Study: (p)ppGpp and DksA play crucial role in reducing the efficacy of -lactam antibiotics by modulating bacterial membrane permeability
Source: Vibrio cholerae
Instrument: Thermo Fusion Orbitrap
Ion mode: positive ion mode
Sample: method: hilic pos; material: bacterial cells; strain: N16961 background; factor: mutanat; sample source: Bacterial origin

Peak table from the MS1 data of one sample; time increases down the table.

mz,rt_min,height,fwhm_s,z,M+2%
104.0530,5.26,8.7e3,12,-,-
692.5127,5.26,7.6e3,7,-,-
616.5828,5.26,7.2e3,11,-,-
486.6892,5.26,6.8e3,9,-,-
618.5802,5.26,6.5e3,7,-,-
152.0707,5.26,5.5e3,23,-,-
101.0962,5.26,4.6e3,12,-,-
322.9696,5.29,4.8e4,9,-,-
285.0136,5.29,4.8e4,7,-,-
260.8965,5.29,4.7e4,11,-,-
334.8291,5.29,4.5e4,11,-,-
206.9666,5.29,4.3e4,11,-,-
300.2779,5.29,3.7e4,7,2,-
296.8732,5.29,2.9e4,11,-,-
318.8552,5.29,2.9e4,11,-,-
336.8266,5.29,2.5e4,9,-,-
244.9226,5.29,2.4e4,11,-,-
444.8739,5.29,2.3e4,7,-,-
408.7617,5.29,2.2e4,11,-,-
392.7877,5.29,1.9e4,11,-,-
482.8299,5.29,1.9e4,7,-,-
410.7592,5.29,1.8e4,11,-,-
428.9001,5.29,1.8e4,7,-,-
224.9387,5.29,1.7e4,9,-,-
484.6917,5.29,1.6e4,11,-,-
320.8526,5.29,1.5e4,11,-,-
298.8707,5.29,1.5e4,9,-,-
542.6502,5.29,1.4e4,9,-,-
482.6943,5.29,1.2e4,11,-,-
468.7177,5.29,1.2e4,13,-,-
466.7203,5.29,1.2e4,9,-,-
558.6243,5.29,1.1e4,11,-,-
544.6476,5.29,9.3e3,11,-,-
302.8812,5.29,9.2e3,9,-,-
188.1281,5.29,8.4e3,9,-,-
560.6215,5.29,7.4e3,9,-,-
152.1070,5.29,7.4e3,9,-,-
347.3157,5.29,4.4e3,39,-,-
162.0761,5.32,4.3e4,13,-,-
194.9457,5.32,2.1e4,11,-,-
268.8782,5.32,1.2e4,9,-,-
290.8603,5.32,1.1e4,13,-,-
216.9276,5.32,1.0e4,14,-,-
306.8341,5.32,1.0e4,14,-,-
162.1125,5.32,8.7e3,9,-,-
380.7668,5.32,8.0e3,11,-,-
308.8317,5.32,7.1e3,9,-,-
158.1176,5.32,6.9e3,9,-,-
368.2415,5.32,4.8e3,16,-,-
134.0812,5.32,4.4e3,7,-,-
453.1675,5.35,6.1e4,7,-,-
415.2116,5.35,5.5e4,7,1,-
796.7847,5.35,2.9e4,5,-,-
798.7819,5.35,2.6e4,7,-,-
773.8581,5.35,2.6e4,7,-,-
777.8521,5.35,2.5e4,11,-,-
304.2999,5.35,2.3e4,9,-,-
800.7791,5.35,1.6e4,5,-,-
156.9840,5.35,1.4e4,53,-,-
175.0017,5.35,1.4e4,11,-,-
398.1689,5.35,1.2e4,9,-,-
274.2741,5.35,1.2e4,23,-,-
315.1915,5.35,6.7e3,9,-,-
130.0500,5.35,6.4e3,14,-,-
520.5239,5.35,4.6e3,9,-,-
511.1940,5.35,4.4e3,20,-,-
117.1387,5.38,1.6e4,114,-,-
384.1532,5.38,1.5e4,11,-,-
84.0809,5.38,8.8e3,78,-,-
452.3597,5.38,6.9e3,7,-,-
448.5884,5.38,6.4e3,25,-,-
456.6969,5.38,6.1e3,9,-,-
506.5468,5.38,6.1e3,13,-,-
370.6612,5.38,6.1e3,13,-,-
364.7929,5.38,5.9e3,11,-,-
266.7532,5.38,5.6e3,11,-,-
123.0918,5.38,5.3e3,20,-,-
170.0965,5.38,4.8e3,36,-,-
199.1805,5.41,4.9e4,41,1,-
138.0550,5.41,2.2e4,11,-,-
122.9246,5.41,2.0e4,170,-,-
517.1431,5.41,1.6e4,11,-,-
283.1653,5.41,1.1e4,7,-,-
280.1625,5.41,7.4e3,223,-,-
172.8514,5.41,6.7e3,34,-,-
422.1092,5.41,6.4e3,18,-,-
195.1228,5.41,5.7e3,16,-,-
263.2492,5.41,5.7e3,13,-,-
497.5983,5.41,5.7e3,11,-,-
622.4392,5.41,4.9e3,11,-,-
148.0969,5.44,6.1e4,11,-,-
239.1060,5.44,4.6e4,9,-,-
479.1874,5.44,3.1e4,9,-,-
148.0605,5.44,1.8e4,16,-,-
198.0761,5.44,1.0e4,9,-,-
167.0485,5.44,1.0e4,53,-,-
636.4158,5.44,9.0e3,18,-,-
169.0374,5.44,8.4e3,91,-,-
530.5351,5.44,8.3e3,21,-,-
188.1646,5.44,7.0e3,7,-,-
